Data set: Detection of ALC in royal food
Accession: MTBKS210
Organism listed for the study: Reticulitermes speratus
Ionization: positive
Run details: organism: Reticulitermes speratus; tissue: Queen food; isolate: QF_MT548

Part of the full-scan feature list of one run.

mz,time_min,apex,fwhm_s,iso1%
207.050,0.04,6.4e5,5,-
224.077,0.04,3.8e5,5,-
164.985,0.06,1.4e8,3,-
193.016,0.06,2.0e7,3,-
278.889,0.06,2.1e6,3,-
310.915,0.06,1.8e6,3,-
300.886,0.06,2.3e5,2,-
251.058,0.06,2.0e5,2,-
294.943,0.06,1.3e5,2,-
160.954,0.06,1.2e5,3,-
163.993,0.06,1.2e5,3,-
118.979,0.07,4.9e7,4,-
136.990,0.07,1.2e7,3,-
143.107,0.07,3.1e6,5,-
296.899,0.07,8.5e5,3,-
235.026,0.07,1.8e5,3,-
132.959,0.08,5.8e7,4,-
166.985,0.08,6.4e6,4,-
129.128,0.08,1.9e6,5,-
134.959,0.08,7.9e5,3,-
309.918,0.08,1.8e5,2,-
164.963,0.09,2.0e5,3,-
217.016,0.10,1.3e6,2,-
360.150,0.10,7.3e5,2,-
116.986,0.11,4.0e7,2,1
125.039,0.11,3.2e7,13,2
149.003,0.11,2.0e7,4,2
181.029,0.11,1.9e7,3,2
153.034,0.11,1.0e7,4,-
139.055,0.11,8.6e6,4,-
133.035,0.11,7.6e6,5,-
162.992,0.11,5.3e6,4,-
121.008,0.11,4.4e6,4,-
214.929,0.11,4.0e6,3,-
107.029,0.11,3.7e6,4,-
167.023,0.11,3.2e6,4,-
155.030,0.11,2.4e6,3,-
135.023,0.11,1.9e6,4,-
195.018,0.11,1.3e6,4,-
192.980,0.11,1.2e6,3,-
158.974,0.11,8.5e5,5,-
443.048,0.11,7.3e5,2,-
167.050,0.11,7.0e5,5,-
172.979,0.11,6.6e5,4,-
192.993,0.11,6.1e5,4,-
225.019,0.11,5.2e5,3,-
200.913,0.11,4.2e5,4,-
167.034,0.11,4.1e5,4,-
149.012,0.12,5.1e7,4,2
139.073,0.12,2.9e7,4,5
182.903,0.12,1.2e7,4,-
134.997,0.12,1.1e7,4,-
193.029,0.12,3.4e6,11,-
141.089,0.12,2.8e6,5,-
153.070,0.12,2.4e6,13,-
277.096,0.12,1.9e6,10,13
174.992,0.12,1.8e6,3,-
427.076,0.12,1.8e6,4,-
193.144,0.12,1.5e6,14,-
209.060,0.12,1.4e6,13,-
102.971,0.12,1.3e6,4,-
181.903,0.12,1.3e6,4,-
207.018,0.12,1.0e6,4,-
175.985,0.12,9.9e5,5,-
130.966,0.12,9.8e5,4,-
191.023,0.12,9.3e5,10,-
233.070,0.12,8.8e5,4,-
219.054,0.12,8.0e5,5,-
195.045,0.12,7.5e5,11,-
179.903,0.12,6.4e5,4,-
119.019,0.12,4.6e5,4,-
222.971,0.12,4.3e5,5,-
367.109,0.12,4.0e5,3,-
103.979,0.12,3.8e5,11,-
367.082,0.12,3.7e5,11,-
213.929,0.12,3.0e5,2,-
255.123,0.12,2.7e5,4,-
185.045,0.12,2.4e5,3,-
116.986,0.13,4.3e7,4,1
177.007,0.13,8.1e6,10,-
393.083,0.13,4.1e6,5,18
226.105,0.13,2.8e6,8,-
115.037,0.13,2.8e6,4,-
265.024,0.13,1.5e6,4,-
274.932,0.13,1.0e6,8,-
161.066,0.13,9.9e5,13,-
299.162,0.13,9.9e5,10,-
193.039,0.13,8.0e5,10,-
262.105,0.13,7.9e5,7,-
195.054,0.13,7.3e5,11,-
156.077,0.13,7.3e5,12,-
136.005,0.13,6.5e5,4,-
219.027,0.13,6.2e5,11,-
334.899,0.13,6.2e5,8,-
215.120,0.13,5.6e5,3,-
214.975,0.13,5.5e5,8,-
209.033,0.13,5.5e5,11,-
207.054,0.13,4.7e5,11,-
297.170,0.13,4.5e5,13,-
198.985,0.13,4.4e5,10,-
195.123,0.13,4.0e5,13,-
103.007,0.13,3.9e5,5,-
343.107,0.13,3.7e5,4,-
399.108,0.13,3.7e5,11,-
165.089,0.13,3.6e5,11,-
365.106,0.14,2.5e7,9,-
203.053,0.14,1.5e7,10,5
175.028,0.14,1.3e7,10,3
177.044,0.14,1.0e7,11,4
145.017,0.14,5.3e6,11,-
184.095,0.14,3.3e6,8,-
161.012,0.14,2.7e6,9,-
163.028,0.14,2.6e6,10,-
159.050,0.14,2.5e6,10,10
155.068,0.14,1.9e6,9,-
207.045,0.14,1.5e6,10,-
235.049,0.14,1.4e6,11,-
220.935,0.14,1.3e6,7,-
241.178,0.14,1.3e6,8,-
264.961,0.14,1.3e6,6,-
213.110,0.14,1.1e6,8,-
237.146,0.14,9.4e5,8,-
116.071,0.14,8.7e5,11,-
433.093,0.14,7.7e5,7,-
251.126,0.14,7.3e5,7,-
527.158,0.14,7.1e5,10,-
189.007,0.14,6.7e5,10,-
184.974,0.14,6.4e5,6,-
172.095,0.14,6.0e5,8,-
209.070,0.14,5.9e5,13,-
325.178,0.14,5.9e5,9,-
161.030,0.14,5.6e5,10,-
224.957,0.14,5.2e5,5,-
209.079,0.14,5.1e5,8,-
305.157,0.14,4.4e5,8,-
241.141,0.14,4.4e5,8,-
242.960,0.14,4.0e5,11,-
377.263,0.14,3.8e5,11,-
410.181,0.14,3.7e5,8,-
289.021,0.14,3.6e5,5,-
201.110,0.14,3.6e5,8,-
329.091,0.14,3.6e5,4,-
169.047,0.14,3.5e5,3,-
348.234,0.14,2.9e5,8,-
229.105,0.14,2.8e5,4,-
173.079,0.15,6.5e7,8,5
204.123,0.15,3.0e7,7,-
273.168,0.15,1.8e7,8,7
263.089,0.15,1.8e7,8,9
167.105,0.15,1.1e7,8,6
143.002,0.15,1.0e7,9,-
162.113,0.15,8.8e6,10,5
157.084,0.15,4.8e6,8,-
185.115,0.15,3.6e6,9,-
183.136,0.15,3.0e6,8,10
231.100,0.15,2.9e6,7,-
189.053,0.15,2.3e6,7,-
319.152,0.15,2.2e6,8,-
226.952,0.15,2.0e6,6,-
168.923,0.15,1.9e6,8,-
226.142,0.15,1.7e6,9,-
271.152,0.15,1.7e6,7,-
261.131,0.15,1.6e6,8,-
187.094,0.15,1.5e6,8,-
251.089,0.15,1.5e6,7,-
147.024,0.15,1.4e6,9,-
347.147,0.15,1.4e6,8,-
158.964,0.15,1.3e6,6,-
171.100,0.15,1.3e6,8,-
195.063,0.15,1.2e6,8,-
152.947,0.15,1.0e6,5,-
227.126,0.15,9.9e5,8,-
156.042,0.15,9.9e5,8,-
205.075,0.15,9.2e5,8,-
349.162,0.15,9.0e5,8,-
245.136,0.15,9.0e5,8,-
118.123,0.15,8.8e5,7,-
288.922,0.15,8.7e5,5,-
136.000,0.15,7.5e5,7,-
207.099,0.15,7.4e5,8,-
229.000,0.15,7.2e5,6,-
152.013,0.15,6.8e5,8,-
250.972,0.15,6.7e5,5,-
181.084,0.15,6.5e5,8,-
265.105,0.15,6.2e5,7,-
134.500,0.15,6.0e5,8,-
150.977,0.15,5.9e5,5,-
293.173,0.15,5.4e5,7,-
235.094,0.15,5.1e5,8,-
239.089,0.15,5.0e5,9,-
289.163,0.15,5.0e5,7,-
289.154,0.15,4.8e5,7,-
183.063,0.15,4.6e5,8,-
111.024,0.15,4.6e5,12,-
200.069,0.15,4.5e5,7,-
281.173,0.15,4.5e5,7,-
197.115,0.15,4.4e5,8,-
242.116,0.15,4.4e5,7,-
222.147,0.15,4.4e5,8,-
335.147,0.15,4.3e5,8,-
249.146,0.15,4.3e5,7,-
193.120,0.15,4.2e5,8,-
313.199,0.15,4.0e5,6,-
121.018,0.15,4.0e5,10,-
343.097,0.15,3.8e5,9,-
131.002,0.15,3.7e5,7,-
136.074,0.15,3.7e5,5,-
104.108,0.15,3.7e5,7,-
211.131,0.15,3.6e5,3,-
159.063,0.15,3.6e5,11,-
193.084,0.15,3.4e5,5,-
246.944,0.15,3.4e5,5,-
191.105,0.15,3.1e5,5,-
198.186,0.15,3.1e5,8,-
233.105,0.15,3.0e5,5,-
180.100,0.15,3.0e5,4,-
171.063,0.15,2.9e5,4,-
242.926,0.15,2.9e5,3,-
267.121,0.15,2.7e5,7,-
282.204,0.15,2.7e5,7,-
287.126,0.15,2.3e5,6,-
215.126,0.16,1.0e8,6,10
217.105,0.16,1.8e7,8,-
398.242,0.16,1.4e7,8,14
135.003,0.16,1.2e7,7,-
331.152,0.16,5.3e6,8,15
213.147,0.16,3.1e6,8,-
175.019,0.16,3.0e6,9,-
281.100,0.16,2.6e6,7,-
270.978,0.16,2.5e6,5,-
259.152,0.16,2.3e6,7,-
271.188,0.16,2.2e6,8,-
231.121,0.16,1.7e6,8,-
266.173,0.16,1.5e6,7,-
195.100,0.16,1.5e6,7,-
299.111,0.16,1.2e6,8,-
332.948,0.16,1.1e6,5,-
333.168,0.16,1.1e6,7,-
249.183,0.16,9.3e5,8,-
196.974,0.16,8.5e5,6,-
277.141,0.16,8.4e5,8,-
251.186,0.16,7.9e5,12,-
308.987,0.16,7.6e5,5,-
221.060,0.16,7.4e5,8,-
414.215,0.16,7.4e5,8,-
223.131,0.16,7.1e5,7,-
307.152,0.16,6.7e5,7,-
182.116,0.16,6.6e5,7,-
399.178,0.16,6.5e5,7,-
165.070,0.16,6.2e5,9,-
210.074,0.16,5.9e5,8,-
148.005,0.16,5.8e5,7,-
259.133,0.16,5.8e5,7,-
233.079,0.16,5.4e5,7,-
247.131,0.16,5.4e5,7,-
307.115,0.16,4.7e5,8,-
477.119,0.16,4.6e5,5,-
237.110,0.16,4.4e5,6,-
385.220,0.16,4.4e5,8,-
187.082,0.16,4.3e5,8,-
161.039,0.16,4.2e5,7,-
335.126,0.16,4.1e5,8,-
265.141,0.16,4.1e5,8,-
153.052,0.16,3.9e5,6,-
247.017,0.16,3.9e5,4,-
156.015,0.16,3.4e5,7,-
226.180,0.16,3.4e5,11,-
323.147,0.16,3.4e5,8,-
319.115,0.16,3.3e5,4,-
242.079,0.16,3.3e5,8,-
353.058,0.16,3.3e5,4,-
316.160,0.16,3.2e5,8,-
240.123,0.16,3.1e5,12,-
214.142,0.16,3.0e5,5,-
261.194,0.16,2.9e5,7,-
279.193,0.16,2.9e5,5,-
329.209,0.16,2.9e5,8,-
400.936,0.16,2.8e5,4,-
221.070,0.16,2.7e5,5,-
149.049,0.16,2.6e5,8,-
179.106,0.16,2.5e5,7,-
194.116,0.17,2.8e6,7,-
116.049,0.17,2.2e6,3,-
107.542,0.17,2.1e6,4,-
285.071,0.17,1.7e6,5,-
182.191,0.17,1.4e6,8,-
127.557,0.17,1.3e6,4,-
212.119,0.17,1.2e6,7,-
225.110,0.17,1.2e6,8,-
147.508,0.17,1.1e6,5,-
114.550,0.17,8.7e5,2,-
315.004,0.17,8.5e5,5,-
197.079,0.17,8.3e5,9,-
329.136,0.17,7.6e5,7,-
166.087,0.17,7.1e5,10,-
269.136,0.17,6.6e5,7,-
132.102,0.17,5.5e5,10,-
210.110,0.17,5.5e5,7,-
250.178,0.17,5.4e5,8,-
267.157,0.17,5.2e5,5,-
123.057,0.17,5.1e5,3,-
251.162,0.17,4.7e5,7,-
172.134,0.17,4.6e5,11,-
293.136,0.17,4.4e5,9,-
203.008,0.17,3.8e5,7,-
291.157,0.17,3.8e5,8,-
376.975,0.17,3.6e5,4,-
349.183,0.17,3.6e5,4,-
238.178,0.17,3.6e5,5,-
115.007,0.17,3.4e5,3,-
412.876,0.17,3.3e5,8,-
286.952,0.17,3.1e5,4,-
117.057,0.17,3.1e5,2,-
191.050,0.17,2.8e5,4,-
267.132,0.17,2.6e5,6,-
179.086,0.17,2.4e5,5,-
146.118,0.17,2.1e5,7,-
239.162,0.18,4.7e6,7,9
201.044,0.18,3.4e6,7,-
151.055,0.18,2.2e6,8,-
129.053,0.18,2.1e6,8,-
347.231,0.18,1.7e6,9,-
449.349,0.18,1.4e6,6,24
245.079,0.18,1.4e6,7,-
381.080,0.18,1.3e6,9,-
279.063,0.18,1.2e6,7,-
192.160,0.18,1.2e6,10,-
365.157,0.18,8.6e5,8,-
223.094,0.18,7.5e5,8,-
128.565,0.18,7.2e5,4,-
156.513,0.18,7.0e5,7,-
277.142,0.18,6.1e5,8,-
168.051,0.18,5.3e5,7,-
137.073,0.18,4.9e5,4,-
173.075,0.18,4.8e5,8,-
196.131,0.18,4.7e5,8,-
182.081,0.18,4.3e5,11,-
253.141,0.18,4.2e5,10,-
252.157,0.18,3.9e5,7,-
130.008,0.18,3.6e5,6,-
110.049,0.18,3.5e5,4,-
162.998,0.18,3.4e5,5,-
134.118,0.18,3.4e5,9,-
350.987,0.18,3.3e5,6,-
120.081,0.18,3.2e5,8,-
144.005,0.18,3.1e5,7,-
227.090,0.18,2.9e5,5,-
117.092,0.18,2.8e5,7,-
293.209,0.18,2.7e5,6,-
184.028,0.19,3.9e6,7,-
140.068,0.19,3.2e6,9,-
188.092,0.19,3.0e6,9,-
376.260,0.19,1.7e6,10,-
143.997,0.19,1.6e6,9,-
209.115,0.19,1.5e6,7,-
202.181,0.19,1.5e6,9,-
229.141,0.19,1.4e6,8,-
211.094,0.19,1.2e6,8,-
315.178,0.19,1.1e6,7,-
119.050,0.19,1.0e6,4,-
317.173,0.19,9.4e5,8,-
257.136,0.19,7.7e5,8,-
353.157,0.19,6.5e5,7,-
413.266,0.19,5.9e5,11,-
143.007,0.19,5.5e5,7,-
348.990,0.19,4.1e5,7,-
185.066,0.19,4.1e5,7,-
157.170,0.19,3.8e5,10,-
352.909,0.19,3.8e5,8,-
244.191,0.19,3.7e5,11,-
331.209,0.19,3.6e5,5,-
325.199,0.19,3.5e5,10,-
333.215,0.19,3.2e5,8,-
250.890,0.19,3.1e5,7,-
228.196,0.19,2.0e5,7,-
309.204,0.20,1.4e7,10,10
203.059,0.20,2.9e6,8,-
347.126,0.20,2.0e6,8,16
366.109,0.20,1.8e6,10,-
315.157,0.20,1.7e6,8,-
301.141,0.20,1.6e6,9,-
295.115,0.20,8.4e5,8,-
154.908,0.20,8.0e5,8,-
196.962,0.20,7.4e5,7,-
156.139,0.20,7.1e5,10,-
311.147,0.20,4.9e5,8,-
205.069,0.20,4.8e5,9,-
205.084,0.20,3.7e5,7,-
269.173,0.20,3.5e5,5,-
193.066,0.20,3.4e5,9,-
409.162,0.20,3.4e5,8,-
253.105,0.20,3.2e5,5,-
216.089,0.20,3.1e5,4,-
263.162,0.20,2.8e5,7,-
135.044,0.20,2.8e5,18,-
139.005,0.20,2.8e5,4,-
170.066,0.20,2.6e5,3,-
227.109,0.20,2.6e5,7,-
174.976,0.20,2.6e5,7,-
161.048,0.20,2.5e5,7,-
